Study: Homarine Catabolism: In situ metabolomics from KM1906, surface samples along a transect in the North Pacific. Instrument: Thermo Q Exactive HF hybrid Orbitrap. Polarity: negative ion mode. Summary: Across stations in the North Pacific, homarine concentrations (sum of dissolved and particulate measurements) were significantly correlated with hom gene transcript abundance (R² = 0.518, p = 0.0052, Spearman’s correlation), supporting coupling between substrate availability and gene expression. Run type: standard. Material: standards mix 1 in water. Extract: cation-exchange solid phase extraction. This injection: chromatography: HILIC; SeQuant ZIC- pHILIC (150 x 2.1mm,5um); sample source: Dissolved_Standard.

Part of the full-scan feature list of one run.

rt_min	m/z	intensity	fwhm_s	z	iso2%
6.28	84.008	2.0e5	159	-	-
6.30	292.192	6.1e4	26	-	-
6.34	61.027	5.6e4	13	-	-
6.36	122.071	1.2e5	40	-	-
6.37	155.946	8.8e4	42	-	-
6.39	292.892	8.6e4	21	-	-
6.40	227.044	9.3e4	20	-	-
6.40	109.941	6.3e4	7	-	-
6.40	95.024	5.5e4	6	-	-
6.44	232.924	2.6e5	38	-	-
6.44	264.109	1.7e5	33	-	-
6.44	89.023	1.4e5	44	-	-
6.45	129.055	4.6e4	15	-	-
6.47	87.044	2.5e5	175	-	-
6.50	146.965	1.2e5	11	-	-
6.50	165.019	5.8e4	8	-	-
6.50	170.027	4.3e4	6	-	-
6.50	358.881	4.3e4	6	-	-
6.51	63.961	6.2e4	41	-	-
6.53	135.035	8.6e4	36	-	-
6.53	337.907	6.6e4	15	-	-
6.54	211.912	2.7e5	12	-	-
6.54	228.932	1.4e5	19	-	-
6.54	212.240	1.3e5	6	-	-
6.54	206.163	6.8e4	21	-	-
6.56	162.959	1.5e5	26	-	-
6.56	93.018	7.1e4	21	-	-
6.57	130.040	3.0e5	6	-	-
6.57	82.029	2.8e5	4	-	-
6.57	186.078	2.7e5	6	-	-
6.57	133.051	2.6e5	6	-	-
6.57	123.055	2.5e5	4	-	-
6.57	81.045	2.5e5	5	-	-
6.57	147.067	2.5e5	6	-	-
6.57	121.051	2.4e5	6	-	-
6.57	118.040	2.4e5	9	-	-
6.57	157.051	2.3e5	5	-	-
6.57	110.035	2.2e5	5	-	-
6.57	235.954	1.8e5	41	-	-
6.57	86.024	1.6e5	4	-	-
